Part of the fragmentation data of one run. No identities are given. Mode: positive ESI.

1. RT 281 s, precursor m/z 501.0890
[
343.063 , 12;
395.057 , 12;
399.053 , 7;
423.054 , 6;
427.046 , 12;
451.046 , 7;
459.073 , 9;
469.059 , 57;
470.062 , 14;
501.085 , 100
]

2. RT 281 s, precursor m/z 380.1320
[
195.055 , 49;
251.118 , 86;
279.113 , 100;
280.113 , 21;
281.128 , 51;
296.053 , 30;
297.122 , 37;
349.070 , 24;
353.106 , 48;
363.085 , 27
]

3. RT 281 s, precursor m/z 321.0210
[
185.061 , 33;
239.106 , 38;
261.038 , 70;
281.044 , 32;
293.081 , 36;
295.058 , 73;
295.105 , 50;
296.068 , 100;
297.079 , 34;
306.039 , 34
]

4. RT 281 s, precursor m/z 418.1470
[
251.069 , 7;
265.083 , 9;
266.095 , 8;
307.098 , 100;
308.099 , 33;
376.117 , 28;
390.163 , 8;
400.155 , 9;
401.160 , 8;
402.192 , 14
]

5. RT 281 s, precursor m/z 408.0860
[
207.031 , 19;
268.098 , 29;
324.117 , 19;
348.062 , 25;
363.086 , 33;
380.115 , 100;
381.110 , 31;
390.098 , 21;
391.082 , 84;
392.084 , 24
]

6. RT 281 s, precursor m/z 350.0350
[
248.108 , 47;
264.104 , 73;
304.065 , 50;
309.081 , 49;
321.079 , 76;
322.084 , 48;
323.091 , 100;
333.078 , 56;
334.106 , 66;
334.130 , 52
]

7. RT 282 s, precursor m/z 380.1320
[
195.053 , 40;
278.249 , 43;
279.113 , 78;
320.258 , 100;
321.061 , 41;
322.078 , 40;
326.100 , 52;
335.093 , 40;
353.093 , 39;
353.109 , 53
]

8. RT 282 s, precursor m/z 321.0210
[
239.068 , 38;
239.108 , 41;
267.064 , 26;
278.240 , 59;
278.255 , 44;
281.081 , 93;
293.078 , 31;
295.060 , 61;
295.095 , 100;
296.068 , 90
]

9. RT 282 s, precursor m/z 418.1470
[
237.091 , 21;
265.076 , 22;
275.091 , 25;
303.085 , 22;
307.096 , 100;
308.099 , 37;
376.111 , 27;
401.241 , 29;
402.189 , 39;
403.261 , 31
]

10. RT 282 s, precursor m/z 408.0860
[
323.090 , 46;
363.089 , 87;
365.103 , 40;
377.063 , 38;
380.117 , 100;
391.071 , 60;
391.088 , 82;
392.106 , 45;
393.065 , 72;
393.254 , 33
]

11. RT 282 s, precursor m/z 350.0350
[
264.104 , 22;
267.067 , 41;
293.040 , 19;
309.080 , 22;
321.078 , 50;
323.080 , 21;
323.096 , 48;
325.101 , 27;
334.122 , 100;
335.083 , 25
]

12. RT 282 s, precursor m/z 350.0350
[
239.073 , 28;
267.062 , 64;
268.072 , 35;
293.089 , 53;
303.175 , 28;
309.078 , 45;
321.073 , 88;
323.089 , 100;
333.076 , 99;
334.126 , 95
]

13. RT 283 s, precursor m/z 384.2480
[
278.248 , 50;
279.253 , 9;
296.259 , 28;
308.258 , 11;
320.259 , 100;
321.261 , 25;
322.272 , 12;
338.267 , 19;
366.263 , 32;
367.269 , 10
]

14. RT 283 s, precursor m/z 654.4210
[
345.255 , 100;
346.256 , 23;
509.053 , 14;
537.296 , 48;
538.301 , 15;
539.312 , 12;
554.322 , 100;
555.326 , 35;
556.337 , 21;
636.363 , 20
]

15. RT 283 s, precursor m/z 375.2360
[
204.127 , 34;
274.205 , 56;
275.212 , 62;
304.177 , 43;
321.081 , 9;
343.238 , 100;
344.242 , 15;
349.072 , 21;
357.214 , 13;
360.235 , 12
]

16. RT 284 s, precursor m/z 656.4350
[
345.253 , 81;
346.258 , 68;
391.082 , 64;
423.108 , 100;
425.088 , 54;
485.107 , 86;
539.307 , 50;
555.325 , 49;
556.335 , 62;
562.171 , 45
]

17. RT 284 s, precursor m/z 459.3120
[
200.125 , 71;
250.106 , 100;
289.143 , 68;
301.178 , 70;
329.221 , 76;
440.153 , 85;
442.130 , 89;
442.159 , 88;
442.327 , 69;
443.329 , 76
]

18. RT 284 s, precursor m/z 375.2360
[
274.205 , 28;
275.175 , 53;
275.214 , 37;
322.087 , 28;
343.240 , 42;
349.062 , 31;
349.078 , 55;
357.216 , 100;
357.233 , 31;
358.214 , 35
]

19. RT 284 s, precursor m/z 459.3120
[
286.112 , 6;
289.144 , 5;
301.182 , 5;
400.153 , 5;
416.169 , 5;
441.275 , 5;
441.318 , 7;
442.146 , 9;
443.125 , 5;
459.319 , 100
]

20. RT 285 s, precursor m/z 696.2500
[
109.066 , 14;
288.122 , 27;
481.111 , 100;
482.111 , 22;
565.096 , 22;
566.101 , 9;
582.119 , 32;
583.120 , 9;
678.179 , 24;
679.186 , 9
]

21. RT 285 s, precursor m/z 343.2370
[
174.116 , 56;
231.184 , 14;
244.192 , 65;
245.201 , 100;
246.203 , 20;
272.189 , 24;
274.167 , 24;
285.232 , 14;
330.231 , 10;
343.232 , 28
]

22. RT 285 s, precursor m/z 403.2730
[
211.147 , 33;
244.194 , 26;
245.199 , 35;
247.162 , 31;
307.206 , 42;
325.218 , 50;
343.227 , 100;
384.272 , 34;
385.236 , 47;
388.242 , 32
]

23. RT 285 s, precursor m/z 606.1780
[
231.047 , 50;
329.082 , 49;
341.048 , 60;
357.078 , 53;
379.065 , 46;
381.077 , 78;
411.056 , 48;
425.068 , 58;
453.061 , 58;
454.073 , 100
]

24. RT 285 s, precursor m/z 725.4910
[
109.065 , 58;
135.044 , 10;
180.066 , 23;
274.107 , 12;
288.123 , 100;
289.125 , 23;
296.257 , 12;
384.274 , 51;
385.277 , 13;
402.285 , 15
]

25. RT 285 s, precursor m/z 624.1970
[
196.096 , 22;
341.049 , 27;
357.079 , 39;
381.078 , 25;
425.071 , 24;
427.085 , 49;
439.048 , 26;
454.070 , 100;
455.073 , 31;
606.145 , 29
]

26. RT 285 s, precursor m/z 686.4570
[
345.254 , 92;
555.302 , 42;
569.322 , 79;
570.323 , 19;
572.336 , 50;
573.339 , 22;
586.349 , 100;
587.350 , 34;
668.392 , 51;
669.405 , 19
]

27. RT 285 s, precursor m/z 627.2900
[
154.087 , 61;
180.067 , 58;
244.133 , 56;
427.074 , 53;
429.085 , 89;
454.073 , 54;
455.067 , 55;
456.070 , 54;
456.170 , 100;
609.255 , 53
]

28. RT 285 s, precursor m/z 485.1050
[
205.088 , 75;
208.132 , 100;
216.104 , 65;
263.055 , 71;
307.149 , 61;
326.132 , 62;
375.047 , 78;
391.083 , 89;
470.294 , 92;
470.315 , 63
]

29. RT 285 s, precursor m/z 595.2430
[
170.080 , 39;
170.089 , 18;
180.066 , 26;
281.084 , 19;
312.120 , 21;
325.073 , 26;
339.099 , 18;
351.086 , 100;
379.082 , 32;
542.161 , 17
]

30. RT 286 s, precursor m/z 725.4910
[
109.065 , 49;
180.067 , 21;
262.105 , 10;
288.122 , 100;
289.125 , 17;
296.259 , 13;
384.273 , 43;
385.280 , 13;
402.285 , 13;
707.404 , 11
]

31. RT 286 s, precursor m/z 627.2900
[
154.086 , 48;
180.065 , 46;
215.073 , 43;
335.069 , 38;
383.075 , 43;
455.080 , 64;
456.076 , 90;
456.159 , 100;
608.156 , 67;
627.286 , 42
]

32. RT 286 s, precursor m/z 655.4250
[
345.254 , 100;
346.255 , 32;
509.053 , 80;
510.056 , 28;
537.295 , 51;
539.310 , 31;
554.321 , 71;
555.325 , 42;
556.336 , 47;
622.136 , 26
]

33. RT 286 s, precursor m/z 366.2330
[
263.172 , 15;
278.249 , 100;
279.251 , 25;
296.256 , 18;
303.169 , 10;
319.200 , 20;
320.259 , 100;
321.261 , 21;
324.253 , 11;
347.194 , 33
]

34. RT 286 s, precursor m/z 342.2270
[
174.115 , 8;
244.194 , 6;
245.200 , 14;
278.247 , 43;
279.250 , 9;
285.232 , 6;
296.259 , 100;
297.259 , 22;
324.252 , 17;
325.257 , 6
]

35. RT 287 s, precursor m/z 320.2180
[
113.097 , 4;
203.072 , 4;
260.238 , 4;
278.247 , 100;
279.250 , 12;
280.261 , 14;
288.230 , 5;
295.059 , 4;
302.244 , 4;
306.241 , 39
]

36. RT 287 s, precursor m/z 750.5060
[
601.325 , 29;
602.329 , 8;
619.338 , 82;
620.340 , 28;
621.345 , 5;
636.364 , 100;
637.367 , 39;
638.367 , 10;
707.427 , 37;
708.433 , 19
]

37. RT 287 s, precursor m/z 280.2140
[
95.086 , 23;
180.102 , 78;
194.191 , 100;
201.047 , 37;
222.182 , 33;
253.081 , 16;
261.239 , 35;
264.196 , 22;
266.245 , 29
]

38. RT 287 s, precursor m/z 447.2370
[
120.080 , 15;
208.133 , 18;
224.106 , 26;
242.118 , 100;
243.118 , 26;
309.193 , 14;
327.206 , 15;
401.238 , 13;
411.228 , 19;
429.236 , 41
]

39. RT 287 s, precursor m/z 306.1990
[
178.121 , 15;
194.154 , 18;
260.237 , 14;
278.249 , 100;
279.246 , 13;
281.081 , 21;
288.233 , 47;
290.105 , 35;
290.192 , 14;
292.156 , 13
]

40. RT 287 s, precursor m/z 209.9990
[
137.038 , 65;
167.087 , 92;
169.098 , 69;
179.085 , 100;
181.051 , 62;
181.065 , 99;
194.025 , 63;
195.034 , 75;
195.063 , 83;
196.085 , 65
]

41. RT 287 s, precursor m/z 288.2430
[
109.063 , 41;
138.024 , 52;
161.095 , 74;
178.051 , 45;
180.027 , 50;
230.116 , 39;
248.054 , 75;
248.094 , 39;
271.088 , 41;
272.123 , 100
]

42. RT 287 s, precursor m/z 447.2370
[
214.123 , 17;
224.107 , 27;
225.113 , 17;
242.117 , 100;
243.123 , 24;
390.097 , 47;
401.254 , 18;
411.226 , 26;
418.089 , 18;
429.239 , 33
]

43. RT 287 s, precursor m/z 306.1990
[
194.150 , 37;
223.079 , 32;
253.080 , 33;
278.092 , 27;
278.245 , 100;
279.073 , 29;
281.078 , 39;
282.082 , 25;
288.234 , 66;
290.103 , 70
]

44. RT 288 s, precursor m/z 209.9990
[
155.086 , 48;
165.074 , 73;
181.099 , 100;
182.064 , 53;
183.116 , 75;
191.031 , 65;
192.076 , 50;
195.051 , 92;
196.036 , 85;
198.104 , 85
]

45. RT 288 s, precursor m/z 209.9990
[
155.091 , 62;
181.102 , 95;
185.061 , 58;
193.105 , 100;
194.075 , 69;
195.031 , 74;
195.076 , 84;
196.084 , 66;
197.077 , 64;
208.009 , 59
]

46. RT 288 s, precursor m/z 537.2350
[
250.107 , 5;
358.164 , 18;
359.165 , 5;
384.144 , 100;
385.148 , 27;
386.156 , 3;
427.150 , 9
]

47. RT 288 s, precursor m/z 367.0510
[
211.050 , 96;
239.045 , 100;
278.249 , 30;
295.060 , 34;
296.069 , 25;
297.074 , 47;
321.078 , 29;
324.062 , 59;
324.134 , 88;
339.084 , 22
]

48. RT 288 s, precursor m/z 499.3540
[
229.171 , 6;
236.151 , 2;
245.192 , 2;
464.168 , 2;
480.362 , 2;
481.217 , 2;
481.301 , 2;
484.204 , 2;
484.345 , 2;
499.352 , 100
]

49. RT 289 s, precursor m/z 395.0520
[
296.068 , 17;
297.072 , 21;
323.052 , 14;
324.062 , 40;
325.070 , 13;
339.094 , 24;
351.079 , 14;
366.071 , 13;
367.081 , 100;
368.082 , 25
]

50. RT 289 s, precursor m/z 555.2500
[
250.110 , 11;
358.164 , 26;
359.154 , 12;
376.176 , 29;
384.145 , 100;
385.149 , 24;
442.135 , 22;
443.134 , 18;
537.226 , 15;
539.299 , 15
]

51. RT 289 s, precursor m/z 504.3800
[
137.058 , 8;
197.081 , 7;
274.144 , 13;
349.073 , 8;
405.057 , 9;
427.213 , 10;
444.230 , 7;
461.126 , 6;
488.201 , 7;
504.379 , 100
]

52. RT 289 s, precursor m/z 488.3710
[
200.150 , 3;
328.081 , 4;
374.121 , 4;
375.120 , 3;
413.163 , 4;
431.327 , 6;
459.319 , 4;
469.240 , 3;
473.284 , 3;
488.370 , 100
]

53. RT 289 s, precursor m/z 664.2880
[
135.046 , 7;
288.122 , 7;
342.266 , 8;
533.050 , 12;
550.080 , 100;
551.083 , 25;
552.077 , 11;
646.129 , 11;
647.137 , 9;
649.235 , 10
]

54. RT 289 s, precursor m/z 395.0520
[
297.077 , 26;
311.053 , 21;
321.070 , 22;
324.065 , 40;
339.085 , 21;
351.193 , 23;
363.196 , 21;
367.083 , 100;
370.094 , 22;
378.199 , 27
]

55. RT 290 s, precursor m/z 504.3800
[
137.060 , 43;
274.144 , 39;
341.044 , 57;
342.048 , 48;
384.223 , 52;
394.138 , 40;
407.070 , 37;
468.343 , 100;
485.352 , 40;
486.356 , 79
]

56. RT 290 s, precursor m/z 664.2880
[
109.065 , 16;
288.127 , 20;
345.251 , 29;
357.258 , 17;
359.231 , 16;
537.296 , 19;
550.077 , 100;
551.080 , 31;
554.323 , 43;
605.266 , 17
]

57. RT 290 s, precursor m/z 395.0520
[
279.068 , 15;
285.108 , 18;
314.140 , 17;
323.057 , 24;
323.103 , 15;
324.065 , 17;
325.071 , 17;
367.083 , 100;
368.086 , 16;
369.083 , 16
]

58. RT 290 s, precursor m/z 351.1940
[
249.123 , 11;
273.196 , 3;
319.202 , 100;
320.205 , 19;
321.213 , 6
]

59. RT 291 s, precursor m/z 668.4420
[
345.254 , 100;
346.256 , 21;
537.296 , 52;
538.299 , 18;
539.311 , 47;
554.323 , 90;
555.324 , 35;
556.337 , 70;
650.378 , 21;
652.394 , 28
]

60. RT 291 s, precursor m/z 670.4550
[
345.253 , 62;
346.257 , 27;
539.311 , 75;
540.315 , 27;
555.325 , 23;
556.337 , 100;
557.338 , 36;
609.388 , 17;
652.394 , 36;
653.400 , 16
]

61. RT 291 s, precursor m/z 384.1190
[
174.114 , 44;
195.058 , 24;
245.201 , 100;
278.249 , 41;
296.258 , 37;
320.259 , 69;
342.259 , 26;
344.148 , 83;
355.273 , 29;
366.262 , 32
]

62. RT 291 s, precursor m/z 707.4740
[
109.065 , 25;
180.065 , 27;
278.249 , 23;
288.124 , 40;
290.136 , 24;
296.259 , 34;
324.252 , 31;
384.274 , 100;
494.348 , 40;
691.417 , 21
]

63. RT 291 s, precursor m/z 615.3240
[
314.143 , 35;
340.152 , 47;
347.113 , 42;
358.167 , 55;
410.148 , 36;
424.175 , 100;
442.188 , 41;
489.281 , 57;
501.223 , 42;
581.254 , 44
]

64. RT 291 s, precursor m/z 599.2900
[
180.065 , 52;
314.176 , 47;
317.187 , 64;
424.175 , 83;
442.185 , 46;
563.243 , 49;
581.281 , 56;
583.299 , 57;
585.318 , 55;
599.295 , 100
]

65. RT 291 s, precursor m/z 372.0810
[
162.089 , 31;
213.099 , 100;
247.182 , 85;
312.180 , 34;
318.058 , 31;
343.084 , 37;
346.134 , 41;
354.137 , 36;
356.094 , 39;
357.217 , 33
]

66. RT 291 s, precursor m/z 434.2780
[
124.039 , 70;
309.076 , 20;
335.270 , 100;
336.275 , 19;
363.263 , 41;
367.080 , 24;
374.272 , 50;
392.119 , 18;
416.282 , 47;
419.258 , 23
]

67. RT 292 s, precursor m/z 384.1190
[
174.115 , 19;
244.193 , 89;
245.199 , 40;
246.203 , 8;
299.176 , 10;
314.199 , 100;
315.201 , 19;
320.256 , 18;
344.147 , 83;
345.149 , 17
]

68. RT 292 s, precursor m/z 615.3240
[
180.064 , 35;
219.064 , 31;
314.141 , 48;
332.151 , 31;
340.156 , 50;
410.158 , 58;
424.176 , 100;
442.188 , 89;
563.230 , 44;
581.251 , 57
]

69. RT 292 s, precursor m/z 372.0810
[
189.043 , 98;
219.112 , 90;
231.008 , 81;
247.177 , 80;
291.136 , 96;
299.088 , 76;
346.125 , 94;
354.177 , 75;
357.175 , 76;
358.126 , 100
]

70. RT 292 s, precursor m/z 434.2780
[
124.039 , 87;
213.130 , 75;
309.076 , 88;
335.057 , 67;
335.267 , 88;
337.065 , 67;
364.063 , 66;
378.100 , 94;
417.243 , 100;
419.178 , 98
]

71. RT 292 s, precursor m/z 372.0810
[
219.064 , 56;
232.063 , 71;
261.165 , 57;
262.116 , 58;
329.061 , 74;
340.082 , 59;
343.069 , 59;
346.128 , 100;
353.215 , 75;
354.120 , 65
]

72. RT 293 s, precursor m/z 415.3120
[
161.106 , 59;
227.153 , 20;
343.089 , 19;
357.239 , 100;
396.181 , 38;
397.162 , 27;
397.185 , 19;
398.160 , 21;
398.202 , 22;
399.252 , 36
]

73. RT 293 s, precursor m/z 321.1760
[
124.074 , 8;
180.138 , 37;
232.121 , 7;
257.198 , 9;
262.175 , 7;
275.211 , 100;
276.215 , 18;
295.096 , 6;
303.206 , 68;
304.212 , 9
]

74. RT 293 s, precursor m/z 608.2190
[
154.087 , 47;
161.100 , 46;
373.134 , 50;
379.081 , 72;
411.111 , 50;
438.153 , 90;
463.067 , 100;
495.087 , 66;
590.171 , 46;
591.172 , 58
]

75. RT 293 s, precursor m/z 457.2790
[
203.062 , 98;
303.074 , 63;
310.081 , 100;
343.072 , 64;
427.107 , 72;
438.299 , 71;
439.279 , 81;
441.086 , 78;
441.264 , 69;
442.090 , 88
]

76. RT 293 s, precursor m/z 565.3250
[
307.058 , 63;
323.095 , 93;
334.099 , 77;
367.078 , 100;
416.156 , 68;
429.122 , 77;
435.074 , 73;
465.133 , 56;
499.276 , 63;
547.297 , 54
]

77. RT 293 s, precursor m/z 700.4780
[
345.252 , 47;
346.251 , 11;
505.136 , 11;
569.323 , 58;
570.322 , 17;
586.346 , 100;
587.329 , 12;
587.353 , 24;
682.405 , 36;
683.418 , 12
]

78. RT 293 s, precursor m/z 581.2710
[
260.081 , 37;
286.072 , 47;
292.061 , 39;
300.119 , 43;
300.136 , 39;
355.032 , 45;
412.150 , 43;
443.185 , 41;
564.160 , 100;
566.166 , 66
]

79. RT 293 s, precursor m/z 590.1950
[
180.062 , 45;
361.072 , 64;
379.080 , 85;
405.063 , 54;
437.082 , 47;
540.135 , 50;
558.140 , 75;
571.303 , 100;
572.161 , 69;
573.150 , 55
]

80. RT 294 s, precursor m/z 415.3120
[
183.117 , 8;
303.209 , 7;
321.220 , 16;
339.230 , 13;
357.243 , 100;
358.247 , 19;
375.253 , 7;
381.244 , 11;
398.196 , 21;
399.250 , 15
]

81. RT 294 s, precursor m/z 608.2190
[
361.069 , 39;
379.069 , 44;
379.084 , 42;
411.106 , 38;
437.092 , 41;
438.155 , 49;
463.066 , 100;
477.083 , 34;
495.088 , 59;
590.165 , 49
]

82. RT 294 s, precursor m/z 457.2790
[
239.114 , 28;
343.097 , 36;
344.164 , 29;
346.122 , 46;
357.078 , 68;
385.098 , 31;
410.155 , 33;
415.121 , 30;
418.173 , 38;
439.089 , 100
]

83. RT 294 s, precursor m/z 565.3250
[
154.083 , 36;
318.070 , 41;
323.093 , 39;
325.069 , 43;
339.082 , 35;
367.076 , 88;
395.074 , 59;
507.319 , 34;
548.166 , 100;
565.318 , 45
]

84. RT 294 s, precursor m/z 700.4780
[
345.254 , 57;
569.321 , 83;
570.314 , 14;
586.346 , 100;
587.353 , 32;
639.401 , 21;
682.385 , 15;
682.412 , 33;
683.415 , 27;
684.400 , 13
]

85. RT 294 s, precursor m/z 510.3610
[
231.185 , 3;
234.113 , 6;
362.100 , 3;
397.125 , 3;
397.206 , 4;
440.184 , 2;
493.113 , 3;
496.161 , 37;
497.160 , 6;
510.357 , 100
]

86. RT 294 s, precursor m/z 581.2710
[
192.101 , 60;
234.119 , 68;
308.128 , 53;
317.155 , 62;
346.126 , 67;
359.061 , 67;
390.093 , 62;
441.160 , 70;
564.153 , 100;
565.168 , 57
]

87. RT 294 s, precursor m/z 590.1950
[
361.073 , 37;
379.082 , 54;
389.064 , 44;
405.064 , 43;
437.089 , 41;
486.206 , 45;
540.127 , 51;
558.123 , 42;
571.296 , 100;
572.157 , 56
]

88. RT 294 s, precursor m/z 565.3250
[
180.068 , 23;
318.059 , 58;
339.083 , 40;
340.118 , 22;
351.085 , 28;
358.124 , 45;
367.079 , 51;
374.124 , 100;
376.123 , 31;
549.305 , 22
]

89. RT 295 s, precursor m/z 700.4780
[
345.252 , 72;
346.252 , 16;
569.321 , 61;
570.328 , 13;
586.347 , 100;
587.354 , 41;
639.401 , 11;
682.406 , 35;
683.407 , 15;
684.194 , 9
]

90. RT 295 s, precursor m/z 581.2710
[
154.087 , 60;
191.072 , 99;
281.051 , 53;
309.084 , 67;
351.084 , 64;
382.106 , 59;
423.079 , 66;
565.185 , 61;
565.301 , 57;
581.269 , 100
]

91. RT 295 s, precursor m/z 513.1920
[
234.112 , 18;
246.112 , 5;
496.160 , 100;
497.164 , 30;
498.168 , 6;
513.186 , 45
]

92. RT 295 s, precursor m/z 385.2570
[
174.115 , 47;
175.116 , 7;
229.169 , 9;
231.184 , 12;
244.193 , 72;
245.201 , 100;
246.204 , 14;
271.217 , 6;
314.199 , 47;
315.199 , 10
]

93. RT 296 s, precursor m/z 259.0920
[
180.065 , 16;
213.139 , 52;
219.111 , 11;
221.118 , 18;
231.104 , 17;
235.133 , 10;
241.135 , 100;
242.141 , 12;
245.087 , 11;
259.094 , 36
]

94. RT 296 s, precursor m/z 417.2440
[
239.175 , 27;
357.244 , 37;
359.238 , 31;
386.228 , 53;
388.252 , 29;
398.196 , 62;
399.199 , 100;
400.237 , 30;
402.241 , 32;
406.258 , 35
]

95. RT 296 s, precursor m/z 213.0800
[
145.065 , 63;
157.100 , 47;
168.087 , 47;
170.076 , 72;
170.103 , 72;
171.094 , 48;
171.966 , 65;
172.095 , 100;
195.055 , 73;
197.093 , 50
]

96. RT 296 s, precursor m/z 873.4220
[
154.088 , 73;
180.067 , 66;
477.159 , 59;
505.148 , 77;
684.193 , 79;
684.219 , 100;
685.206 , 66;
686.221 , 57;
702.230 , 68;
856.305 , 60
]

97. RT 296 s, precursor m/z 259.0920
[
152.070 , 18;
180.065 , 34;
213.140 , 69;
217.088 , 23;
221.114 , 19;
235.132 , 15;
241.135 , 100;
243.064 , 18;
244.127 , 19;
245.131 , 16
]

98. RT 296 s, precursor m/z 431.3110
[
288.119 , 75;
316.108 , 87;
328.114 , 69;
372.256 , 79;
374.125 , 73;
375.111 , 78;
382.075 , 98;
398.153 , 73;
416.290 , 81;
417.056 , 100
]

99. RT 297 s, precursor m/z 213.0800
[
157.099 , 30;
159.073 , 29;
170.080 , 47;
172.099 , 38;
175.057 , 31;
184.083 , 38;
194.080 , 100;
195.054 , 78;
197.094 , 34;
198.069 , 31
]

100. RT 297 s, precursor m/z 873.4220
[
154.086 , 19;
181.065 , 20;
447.116 , 20;
477.153 , 19;
505.148 , 47;
666.194 , 22;
684.206 , 100;
702.218 , 44;
703.218 , 19;
742.211 , 18
]

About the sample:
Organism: Lecanicillium psalliotae
MS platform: Xevo TQ MS
Sample: strain: H35; medium: brown rice
Title: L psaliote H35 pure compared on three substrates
